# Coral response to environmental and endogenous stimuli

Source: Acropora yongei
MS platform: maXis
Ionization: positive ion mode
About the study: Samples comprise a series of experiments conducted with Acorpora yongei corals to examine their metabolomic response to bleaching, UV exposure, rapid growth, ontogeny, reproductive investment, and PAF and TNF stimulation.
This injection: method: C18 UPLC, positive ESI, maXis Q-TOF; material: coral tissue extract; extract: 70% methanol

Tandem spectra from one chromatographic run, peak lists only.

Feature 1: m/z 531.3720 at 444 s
135.0009/70%
191.0779/71%
207.0975/59%
261.1464/63%
266.1064/73%
281.0729/64%
299.9129/100%
312.2975/83%
317.1804/51%
319.1861/57%
329.2084/71%
341.8723/90%
363.2672/54%
397.2151/54%
406.1816/73%
429.3656/97%
449.2108/50%
473.2462/71%
473.3155/71%
483.4706/51%
511.2834/56%
511.3509/70%

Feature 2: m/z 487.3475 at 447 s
95.0880/72%
109.1040/58%
160.1207/76%
176.1414/60%
177.0909/66%
201.0508/82%
207.1407/87%
245.8753/85%
278.2079/78%
350.8767/63%
357.2341/88%
361.2449/69%
375.1985/84%
384.1484/61%
401.1680/66%
421.2480/64%
431.1536/70%
431.3685/69%
439.1785/60%
455.3228/79%
471.3265/100%
485.2495/57%

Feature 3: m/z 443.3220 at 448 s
135.0795/68%
139.1107/74%
149.1392/100%
202.8946/58%
203.1416/61%
207.1433/96%
216.1617/56%
220.9340/79%
227.0935/72%
233.0887/67%
253.0731/50%
265.1010/63%
285.0507/87%
292.9470/72%
294.2769/75%
303.1540/53%
309.8474/57%
423.1489/69%
425.2024/69%
427.3143/54%
441.2239/53%
441.2676/85%

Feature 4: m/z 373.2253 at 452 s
105.0714/14%
107.9675/16%
109.0996/18%
129.0660/15%
143.0938/19%
149.0588/15%
161.9969/14%
178.1567/17%
193.0496/13%
196.1339/16%
199.1135/18%
219.1062/17%
245.1159/100%
246.1183/24%
249.0711/13%
267.0809/18%
283.0546/16%
302.2191/15%
325.2084/14%
336.8492/17%
346.2129/13%
356.8695/13%

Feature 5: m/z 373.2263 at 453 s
96.0937/9%
99.0839/10%
101.0609/10%
105.0713/14%
109.0579/11%
136.0802/13%
157.0351/10%
159.1178/17%
169.0995/9%
171.0773/19%
173.0901/10%
177.1670/10%
198.1036/11%
201.0472/11%
206.1244/9%
242.9466/10%
245.1142/100%
246.1194/22%
249.0394/10%
262.1115/12%
282.2278/10%
333.8858/14%

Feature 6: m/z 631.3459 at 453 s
121.0664/21%
121.0988/35%
145.1040/24%
149.0624/27%
149.0991/28%
157.1000/21%
171.1162/58%
173.1317/34%
181.1186/34%
183.1141/25%
195.1185/25%
199.1480/30%
211.1485/100%
213.1615/22%
215.1407/24%
229.1610/22%
237.1665/52%
241.1627/24%
269.1571/21%
292.1736/21%
319.2027/42%
553.3236/27%

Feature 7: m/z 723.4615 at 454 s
118.0395/9%
154.0615/12%
164.0804/12%
165.0736/9%
176.1196/8%
215.1033/10%
245.1164/100%
246.1189/15%
314.1705/8%
355.2273/23%
356.2378/11%
362.1822/9%
373.2378/51%
374.2364/15%
374.2764/11%
375.2010/8%
375.2300/10%
521.1483/8%
593.3140/9%
653.3427/33%
676.0551/11%
720.4125/9%

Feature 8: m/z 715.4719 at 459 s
184.0702/4%
302.8910/4%
308.9476/4%
329.1902/4%
353.2024/4%
355.2250/100%
356.2283/22%
357.2361/7%
358.8011/4%
379.2269/13%
379.3397/4%
380.2294/12%
381.2266/13%
383.2531/29%
384.2577/9%
385.2603/6%
387.2668/5%
407.9401/4%
410.1861/4%
430.8141/4%
464.3651/4%
570.1730/4%

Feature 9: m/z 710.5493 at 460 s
158.9641/5%
179.1091/4%
279.1263/5%
287.1949/5%
311.1483/3%
353.1947/4%
355.2251/100%
356.2269/27%
357.2292/4%
375.2017/5%
378.3356/68%
379.2258/40%
379.3385/25%
380.2297/23%
380.3446/4%
380.4045/4%
381.2434/5%
469.9915/4%
568.9429/4%
631.7618/3%
640.2489/4%
644.4202/4%

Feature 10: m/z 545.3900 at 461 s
123.9367/12%
135.0054/11%
212.0121/13%
261.0723/13%
269.1308/18%
280.9159/12%
310.9131/13%
319.1112/16%
349.3046/12%
356.2362/18%
360.8887/12%
392.1777/13%
421.8682/13%
432.8528/18%
445.1115/13%
484.2670/13%
489.2813/12%
503.3311/14%
543.1478/16%
543.2998/13%
543.3874/31%
545.3970/100%

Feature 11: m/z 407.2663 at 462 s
107.0821/38%
120.0677/45%
124.0827/33%
137.1363/42%
149.0222/38%
150.0248/40%
175.0779/36%
207.1027/30%
209.0778/31%
242.9311/35%
244.1423/26%
265.1554/27%
281.1773/55%
282.1850/44%
295.1516/100%
296.1535/41%
298.1810/33%
305.2480/35%
320.2350/28%
331.1169/30%
339.2199/28%
361.1792/29%

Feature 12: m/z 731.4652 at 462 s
152.0745/4%
158.9611/4%
184.0700/4%
226.9480/6%
246.1553/4%
261.1136/4%
273.1465/18%
283.3490/4%
288.9237/4%
349.2705/4%
355.2244/100%
356.2293/30%
359.1473/4%
379.2286/4%
399.2117/4%
399.2534/10%
400.2549/5%
420.6747/4%
487.7145/4%
487.8772/4%
620.7591/4%
729.4681/4%

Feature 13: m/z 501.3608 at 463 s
120.9986/85%
158.9639/92%
179.1142/74%
185.0083/87%
217.1984/74%
226.9482/90%
249.1590/85%
253.1043/74%
261.2264/80%
273.1580/100%
301.8732/72%
324.8890/69%
331.1498/80%
360.9186/77%
378.3303/98%
387.2506/70%
422.2644/69%
444.1417/75%
445.3275/92%
485.2086/85%
485.3401/72%
499.2713/79%

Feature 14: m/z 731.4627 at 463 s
157.1225/18%
184.0729/13%
185.0705/16%
192.1105/19%
194.1239/16%
213.1261/16%
273.1500/41%
346.2572/15%
353.2095/14%
355.2272/100%
356.2286/85%
359.7135/13%
372.0085/17%
377.2394/17%
377.9201/14%
391.0194/13%
407.2807/14%
424.2215/21%
502.2596/13%
555.9066/14%
589.5325/15%
650.4099/14%

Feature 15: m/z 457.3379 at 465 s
107.9678/39%
153.1372/39%
162.9435/32%
163.1290/37%
208.0928/36%
213.1181/31%
243.9381/28%
261.1353/23%
271.0676/44%
295.1949/25%
296.1991/25%
302.1197/27%
305.8880/43%
313.1425/33%
313.2105/100%
314.2105/31%
332.2200/31%
383.8560/29%
385.2141/24%
416.1537/35%
437.2621/26%
438.3323/25%

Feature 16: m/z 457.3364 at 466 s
120.9923/69%
139.0780/65%
159.9671/63%
176.9955/92%
198.1267/75%
207.0318/57%
235.0316/51%
248.9210/55%
251.1048/71%
260.0576/57%
261.1339/65%
289.0093/60%
296.1956/59%
309.1300/72%
313.2076/56%
319.0940/89%
322.9092/95%
331.2247/100%
332.2272/65%
399.2966/60%
453.1214/63%
455.3313/57%

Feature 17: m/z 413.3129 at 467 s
121.1035/76%
140.9590/57%
158.9662/63%
193.0797/69%
217.1073/80%
252.1455/54%
267.1227/38%
273.1477/67%
279.1468/53%
295.2003/54%
297.1232/100%
313.2093/74%
313.8669/44%
325.1145/44%
326.1380/41%
331.2072/43%
352.1736/61%
353.0705/61%
354.2981/60%
367.1863/54%
368.1984/52%
406.8182/53%

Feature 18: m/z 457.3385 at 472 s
107.9695/82%
109.1015/100%
136.0524/56%
164.0804/74%
178.9755/65%
217.0868/58%
256.9433/67%
304.9304/50%
329.0920/47%
343.1969/68%
345.1247/49%
361.2208/86%
362.2087/78%
363.0500/57%
363.2396/64%
368.8635/47%
399.2713/47%
403.2938/50%
422.1863/78%
455.2022/72%
455.2956/54%
455.3253/88%

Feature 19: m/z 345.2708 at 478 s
91.0529/33%
93.0700/28%
95.0809/52%
105.0687/71%
106.0776/33%
109.0997/28%
117.0720/32%
119.0861/75%
121.0995/51%
129.0704/34%
131.0846/75%
132.0876/46%
133.1005/100%
135.0818/21%
135.1142/43%
144.0932/21%
145.1005/62%
147.1215/46%
159.1167/34%
173.1311/31%
201.1305/24%
217.1841/22%

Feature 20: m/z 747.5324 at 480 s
184.0738/11%
226.9444/18%
249.0817/9%
283.8199/10%
296.8989/8%
353.9148/9%
375.2254/10%
381.2566/9%
382.1859/9%
383.2643/8%
385.1758/8%
385.2727/100%
386.2784/30%
387.2644/8%
388.6756/8%
404.9154/9%
408.3116/12%
543.1871/8%
563.2346/8%
599.2541/9%
677.4724/8%
697.8093/10%

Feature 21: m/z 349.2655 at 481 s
106.0719/11%
109.0686/15%
119.0825/10%
123.0819/100%
124.0838/20%
125.0965/16%
129.0923/10%
133.1018/14%
135.0813/15%
135.1180/30%
145.1022/15%
147.1149/10%
149.0977/15%
165.1360/10%
173.1331/10%
179.1435/35%
233.1824/10%
249.1855/15%
275.2076/10%
293.2113/43%
294.2121/23%
307.2283/12%

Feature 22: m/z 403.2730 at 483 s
131.0861/10%
143.0847/10%
147.0831/12%
148.1252/9%
171.1378/8%
175.1180/11%
175.1457/8%
179.1431/14%
199.1505/9%
213.1878/10%
214.1012/8%
273.1478/100%
274.1510/23%
295.1553/9%
307.2225/9%
312.2380/10%
347.1365/9%
363.2925/20%
364.2924/22%
385.2720/72%
386.2782/28%
387.2704/12%

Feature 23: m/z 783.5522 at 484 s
173.0799/2%
245.1574/3%
304.9203/3%
305.9325/2%
311.0217/2%
337.1890/2%
381.2664/2%
385.2729/9%
387.2665/2%
400.1963/2%
401.2726/2%
402.2000/2%
402.2280/2%
403.2071/3%
403.2814/100%
404.2860/29%
405.2453/2%
405.2867/6%
407.2762/15%
467.9139/2%
542.4752/2%
649.2129/2%

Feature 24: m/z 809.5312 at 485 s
171.9402/13%
184.0756/17%
226.9570/18%
288.9207/13%
301.1511/16%
386.2802/15%
398.9046/13%
403.2814/29%
404.2797/46%
404.9124/15%
405.2751/15%
407.2705/16%
419.2723/14%
424.9024/13%
427.2374/47%
429.2588/100%
430.2666/74%
431.1856/14%
431.2675/20%
442.2105/13%
481.2845/13%
517.1224/14%

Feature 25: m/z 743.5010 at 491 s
119.0820/8%
200.9543/7%
270.9751/7%
304.9029/7%
340.2069/7%
353.2170/8%
353.8868/11%
382.4369/7%
383.2563/100%
383.4456/6%
384.2589/35%
385.2542/20%
386.6752/7%
399.2002/8%
438.8604/6%
457.2644/7%
559.8223/8%
657.8362/7%
677.2930/6%
708.8420/7%
740.3508/6%
741.5534/7%

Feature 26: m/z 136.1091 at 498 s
91.0562/16%
92.0464/12%
93.0573/17%
93.0727/24%
104.0480/11%
106.0663/27%
107.0701/12%
115.0578/12%
120.0823/75%
120.1139/4%
121.0885/100%
122.0937/13%
124.0787/14%
132.0807/15%
134.0969/13%

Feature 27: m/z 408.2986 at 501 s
108.0430/26%
115.0508/19%
123.0643/20%
128.1118/23%
134.9980/37%
136.0718/18%
150.0901/28%
164.1073/34%
165.1066/18%
176.9893/22%
178.1211/60%
179.1244/20%
184.0747/23%
192.1406/22%
221.1739/38%
235.1982/20%
250.1765/100%
266.9241/21%
295.1526/19%
305.0898/20%
316.2370/22%
358.2798/20%

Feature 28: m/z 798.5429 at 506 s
126.0036/6%
184.0744/100%
184.1055/10%
185.0810/21%
199.1447/7%
226.9520/13%
239.0944/7%
262.1959/6%
267.2049/8%
327.2326/8%
367.1082/8%
378.2612/10%
390.8587/8%
398.9066/6%
437.1842/9%
441.2741/7%
441.3075/6%
452.2190/6%
654.8494/7%
661.4714/7%
662.1370/6%
794.6035/7%

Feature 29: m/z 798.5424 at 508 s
104.1026/7%
181.0826/6%
184.0725/100%
185.0826/7%
186.0818/7%
202.1636/8%
258.2020/7%
266.1450/7%
267.2175/11%
269.1828/7%
286.2140/7%
292.9670/6%
294.9255/7%
344.9994/7%
381.2975/6%
443.2644/10%
550.8366/9%
608.3372/6%
635.4783/8%
780.5500/16%
796.5360/6%
796.5809/8%

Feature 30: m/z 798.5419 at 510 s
104.1069/13%
125.0006/12%
184.0744/100%
367.1618/16%
371.2305/14%
407.2734/12%
412.9076/11%
441.2659/11%
441.3160/12%
442.7680/12%
443.2623/27%
458.8710/11%
464.3441/14%
467.2949/10%
476.4685/16%
598.4973/13%
603.1658/13%
661.3284/11%
753.8533/12%
781.5423/13%
795.5380/12%
796.3746/21%

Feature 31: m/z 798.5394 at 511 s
90.9764/22%
158.9626/26%
184.0748/100%
185.0781/33%
226.9497/21%
243.9410/16%
274.0837/17%
274.1792/18%
301.2069/20%
312.0428/16%
341.1627/22%
383.0256/16%
392.8366/19%
430.9261/18%
437.8862/16%
438.3569/20%
477.8946/16%
483.3734/17%
498.9123/22%
598.8821/16%
794.6218/19%
796.5305/19%

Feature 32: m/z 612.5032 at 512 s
125.1003/34%
129.9841/29%
177.1681/28%
195.1781/52%
200.9539/28%
201.9487/28%
216.9376/31%
255.1031/25%
255.1667/28%
257.2552/37%
268.9609/27%
269.1796/24%
285.2789/27%
286.9283/27%
294.9461/25%
297.2063/100%
299.2133/29%
407.2487/27%
407.2769/29%
527.2227/25%
539.2585/30%
610.5172/42%

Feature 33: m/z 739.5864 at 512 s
129.9864/9%
144.0764/9%
147.1020/6%
193.1381/9%
200.9459/7%
228.1021/7%
332.9015/8%
344.9181/6%
372.1700/6%
378.1253/7%
380.3344/8%
381.2975/100%
382.3008/35%
383.2937/13%
385.2444/6%
531.8802/7%
604.2357/8%
624.8723/7%
631.9215/9%
635.2377/7%
673.5073/6%
737.4892/7%

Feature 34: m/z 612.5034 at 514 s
98.1078/23%
123.0851/25%
123.1138/23%
158.9665/27%
177.1587/24%
199.1051/24%
201.9599/25%
213.0507/26%
226.9523/27%
239.2435/23%
249.2533/24%
255.1253/27%
257.2564/31%
279.1540/28%
297.2065/100%
298.2167/30%
304.2619/29%
354.2726/27%
356.2758/29%
368.1419/34%
369.2157/23%
610.4982/29%

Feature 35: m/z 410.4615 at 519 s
121.1037/47%
135.1024/74%
137.0968/100%
140.9606/79%
162.9481/72%
177.0850/72%
186.2252/65%
189.0527/82%
204.9376/24%
209.0895/65%
216.1321/68%
242.2896/57%
282.1779/46%
407.8391/31%
408.2371/94%

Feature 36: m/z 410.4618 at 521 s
129.9865/53%
140.9594/68%
155.0020/66%
157.0953/38%
162.9509/45%
172.1100/53%
173.0224/41%
185.8866/49%
186.2178/100%
228.9958/52%
242.2837/81%
244.0091/41%
253.1395/72%
263.1667/55%
295.0797/52%
321.1338/43%

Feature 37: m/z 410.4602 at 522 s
121.1016/74%
150.1268/86%
153.0260/82%
155.1084/68%
184.0784/94%
186.2312/53%
222.0798/72%
222.1184/82%
242.2832/76%
245.1793/53%
254.1377/56%
277.1559/58%
279.1607/56%
293.0659/51%
329.2803/72%
345.1733/64%
347.1987/100%
351.1407/92%
371.1494/57%
406.2333/57%
407.4818/51%
408.2625/68%

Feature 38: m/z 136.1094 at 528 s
80.9388/14%
92.0497/11%
96.0798/18%
102.0474/13%
103.0551/12%
104.0475/15%
106.0660/48%
107.0672/16%
120.0804/48%
121.0884/100%
122.0901/23%
134.0978/21%
136.1113/36%

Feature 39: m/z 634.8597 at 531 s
158.9654/12%
175.1414/12%
200.9489/11%
226.9542/100%
262.9214/13%
277.1031/11%
294.9464/10%
295.0933/12%
295.1925/13%
334.9237/10%
337.1711/10%
357.1481/11%
362.9263/29%
363.2404/11%
366.9023/10%
381.2901/13%
386.9066/12%
397.8895/10%
411.8929/14%
415.2562/10%
530.4313/10%
631.3868/13%

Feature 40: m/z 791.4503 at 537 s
99.0088/36%
135.0053/30%
146.9827/64%
184.0708/66%
226.9489/51%
294.9529/38%
299.1994/31%
379.9099/53%
411.8925/30%
439.2274/38%
462.2100/30%
498.9069/34%
517.2806/66%
544.8695/31%
583.4918/32%
606.4978/37%
649.4460/37%
729.4831/100%
730.4857/37%
731.4950/73%
732.5037/31%
788.5568/61%

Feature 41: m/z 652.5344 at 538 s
133.1020/50%
149.1341/56%
158.9606/87%
166.1674/63%
189.1685/59%
200.0919/51%
208.1783/47%
211.1031/52%
215.1298/64%
226.9558/100%
235.0981/55%
239.1371/53%
242.9686/48%
243.9248/50%
267.2696/48%
307.1171/60%
371.2528/50%
430.1777/49%
517.4346/63%
530.4877/52%
553.8909/50%
650.5319/81%

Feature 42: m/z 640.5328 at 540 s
127.1473/39%
149.1362/42%
158.9761/38%
166.9684/31%
177.1668/48%
192.1129/48%
195.1806/41%
216.9165/28%
226.9522/28%
249.1522/35%
257.2270/37%
266.1964/33%
279.1101/32%
295.1974/43%
297.2069/80%
302.0420/33%
352.8984/35%
356.2674/41%
371.8926/39%
401.2218/29%
418.8639/42%
638.5290/100%

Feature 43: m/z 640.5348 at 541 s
109.1016/28%
158.9563/34%
195.1790/26%
201.9598/36%
208.1409/29%
226.9473/65%
249.1630/34%
255.1442/31%
280.1755/26%
283.2654/26%
295.1920/33%
297.2061/100%
298.2141/39%
308.8982/27%
310.9302/38%
328.0749/35%
332.1826/43%
341.2390/30%
356.2780/32%
461.7692/26%
564.4744/28%
638.5192/63%

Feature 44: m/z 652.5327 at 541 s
129.9863/41%
140.9592/50%
145.1197/36%
158.9631/100%
163.1666/50%
179.1834/36%
189.1593/39%
200.9486/33%
207.1751/49%
243.9310/32%
255.1601/38%
255.9300/31%
309.2038/53%
320.8587/36%
352.8915/39%
368.2858/71%
373.2416/39%
396.3303/38%
409.2549/37%
445.4343/38%
518.1996/38%
650.5620/30%

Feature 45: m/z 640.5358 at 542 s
85.0366/14%
96.0903/18%
125.0986/17%
149.1420/15%
171.0626/16%
175.1499/18%
177.1638/16%
195.1776/41%
200.9552/24%
213.1939/18%
226.9482/26%
249.1549/21%
267.2739/15%
283.2725/18%
284.1182/20%
297.2096/100%
340.2635/15%
379.9159/15%
499.2513/15%
518.4948/22%
611.0474/15%
638.5366/25%

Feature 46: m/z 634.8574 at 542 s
132.9832/12%
158.9653/33%
180.1125/13%
192.9260/13%
226.9514/100%
227.9587/13%
263.1256/14%
279.1984/15%
294.9357/11%
324.1663/12%
352.8409/13%
362.9274/15%
385.2733/13%
391.2534/16%
417.3138/13%
428.2912/14%
430.9171/13%
518.8456/13%
570.4933/11%
573.8685/11%
598.4014/11%
633.1448/26%

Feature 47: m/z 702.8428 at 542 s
124.0967/24%
158.9660/22%
171.1407/15%
226.9529/100%
284.9339/16%
294.9419/50%
301.2110/23%
309.1271/14%
360.9845/17%
362.9298/32%
402.3294/15%
404.9243/18%
417.2755/14%
419.4125/15%
430.9202/21%
430.9559/13%
470.9644/17%
476.8217/19%
521.3282/19%
534.8929/18%
644.3617/17%
700.5401/22%

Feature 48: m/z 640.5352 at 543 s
165.1613/18%
177.1678/31%
178.1732/17%
195.1761/23%
200.9521/20%
213.1938/41%
216.9325/24%
226.9515/28%
262.2556/18%
268.1660/18%
278.1119/19%
297.2094/100%
298.2095/28%
299.2177/22%
305.1821/22%
370.8938/17%
388.8360/20%
499.3178/19%
500.5079/27%
518.4975/36%
563.4737/17%
637.1474/19%

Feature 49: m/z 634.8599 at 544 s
90.9785/13%
137.0577/15%
140.1387/15%
144.9286/14%
158.9651/50%
226.9530/100%
228.9543/18%
233.9165/12%
249.0971/12%
251.1840/12%
294.9387/23%
304.2198/17%
325.0266/13%
329.2308/15%
362.9267/15%
389.8963/17%
391.2099/15%
405.2004/13%
558.8218/12%
598.3962/13%
632.4291/12%
633.1537/22%

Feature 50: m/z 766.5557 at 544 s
104.1129/7%
158.9641/10%
184.0736/100%
185.0724/7%
185.9463/6%
223.1014/8%
226.9515/13%
243.9377/7%
294.9395/7%
307.1697/7%
331.1647/7%
348.8920/8%
361.3124/7%
362.9295/17%
430.9215/7%
474.9317/7%
498.9030/6%
512.2872/6%
532.8128/6%
630.2722/6%
699.5111/6%
763.4896/6%

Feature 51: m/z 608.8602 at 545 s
134.0014/13%
147.0684/15%
158.9637/16%
163.1135/17%
168.1153/15%
191.1576/21%
200.9514/100%
200.9884/18%
226.9541/13%
230.9304/13%
270.9787/17%
271.0868/14%
285.0035/13%
291.1613/12%
320.8751/15%
336.9229/14%
377.3714/15%
380.1911/13%
391.2325/16%
405.9328/13%
417.3677/13%
472.8911/15%

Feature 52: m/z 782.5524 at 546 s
158.9655/9%
184.0465/6%
184.0743/100%
185.0745/11%
226.9554/10%
351.1715/9%
353.9030/7%
410.9492/8%
422.9123/8%
439.2121/7%
482.2383/7%
483.3796/7%
556.8099/7%
576.2590/8%
638.7255/7%
764.5609/16%
766.5578/8%
767.5366/8%
778.3609/7%
778.5567/12%
778.5923/10%
782.5537/11%

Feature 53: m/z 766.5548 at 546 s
169.1261/5%
184.0742/100%
186.0743/6%
216.9236/5%
218.9066/6%
226.9524/18%
231.0972/5%
239.9604/4%
305.2168/5%
354.9858/4%
362.9346/10%
371.0202/5%
407.2098/6%
426.2585/5%
479.2710/4%
492.2409/5%
520.8099/5%
561.3791/5%
576.3976/4%
619.7804/5%
714.8817/5%
760.8594/5%

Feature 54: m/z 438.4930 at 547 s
104.9966/52%
129.0562/54%
135.1148/42%
147.0014/65%
158.9648/43%
163.0837/77%
165.0875/71%
186.2268/56%
195.1413/58%
209.0792/36%
231.0342/39%
242.1485/57%
270.3185/62%
275.1202/50%
296.1589/45%
302.2104/69%
312.0737/60%
353.1479/39%
371.1698/100%
373.2208/67%
391.2067/48%
436.2277/36%

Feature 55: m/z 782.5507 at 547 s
158.9598/8%
184.0758/100%
185.0801/16%
186.0774/7%
242.9296/9%
333.1357/8%
336.9364/8%
362.9245/13%
365.2095/6%
427.2462/7%
430.9152/8%
442.2924/8%
455.1756/7%
493.3023/10%
498.9185/7%
514.9325/9%
575.8830/7%
610.4826/7%
645.5655/7%
764.5786/24%
765.5748/9%
766.5734/15%

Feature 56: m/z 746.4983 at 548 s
184.0712/32%
200.9536/42%
226.9535/27%
254.9360/28%
270.9701/26%
294.9369/34%
336.9287/100%
381.3307/28%
385.2230/23%
388.8407/25%
404.8247/20%
406.8333/23%
431.9238/23%
447.8934/21%
480.8288/26%
545.7695/28%
596.1892/26%
612.8649/30%
616.4717/38%
629.4709/29%
713.4845/24%
743.5370/30%

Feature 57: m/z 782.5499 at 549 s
98.1336/16%
125.0048/21%
160.0299/13%
184.0749/100%
200.9716/15%
226.9522/14%
239.9723/14%
242.9317/14%
251.0825/14%
270.9756/15%
338.9349/19%
378.9080/28%
407.0405/21%
430.9218/14%
530.8809/16%
539.2639/15%
539.3332/13%
579.8898/14%
594.4243/17%
727.0265/15%
764.5578/50%
765.5524/18%

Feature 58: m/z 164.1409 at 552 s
106.0674/9%
107.0679/14%
108.0732/16%
117.0623/20%
119.0691/17%
120.0800/28%
122.0584/12%
128.9584/5%
133.0792/14%
134.0970/56%
134.1236/16%
135.1046/100%
136.1097/30%
137.9909/7%
146.0974/14%
148.1124/22%
149.1181/43%
164.1423/34%

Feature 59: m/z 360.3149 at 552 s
140.9618/100%
158.9697/91%
161.1041/82%
230.0602/58%
344.2314/65%
345.1847/54%
357.7728/43%

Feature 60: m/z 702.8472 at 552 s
150.1324/20%
158.9642/29%
200.9461/15%
226.9541/100%
249.1751/22%
277.1065/16%
296.9424/19%
309.0107/18%
334.2540/15%
359.8651/18%
362.9246/37%
362.9599/17%
365.1889/15%
393.3022/23%
394.2932/24%
430.8450/19%
430.9176/15%
488.0850/17%
565.1424/16%
585.4718/15%
603.4930/16%
699.5060/16%

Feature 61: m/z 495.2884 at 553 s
148.9572/35%
154.9750/29%
158.9658/100%
163.1138/34%
174.9522/28%
179.0774/35%
219.0361/28%
226.9524/61%
229.0926/26%
256.8901/27%
257.0337/26%
309.1126/30%
315.1566/23%
340.3621/32%
361.2222/19%
421.1826/26%
434.2170/25%
490.3041/23%
491.4947/24%
493.2965/23%
493.3431/26%
493.3893/34%

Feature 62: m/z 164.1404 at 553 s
91.0525/17%
107.0722/18%
118.0681/13%
119.0953/12%
119.9678/9%
120.0828/30%
123.1053/10%
124.0766/15%
133.0771/11%
134.0967/92%
135.1052/100%
136.0761/8%
136.1140/17%
138.0356/6%
147.1000/12%
148.1130/12%
149.1210/13%
150.1180/14%
164.1409/9%

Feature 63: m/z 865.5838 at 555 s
158.9646/16%
161.1068/18%
216.9321/28%
226.9479/34%
244.9492/20%
332.9022/19%
333.2036/15%
390.8827/18%
393.1563/22%
393.2949/41%
394.3033/32%
395.3138/20%
404.9090/19%
413.2719/15%
435.0508/18%
475.2315/19%
495.3001/100%
496.3006/28%
524.8380/19%
715.6846/15%
771.1754/17%
802.5027/14%
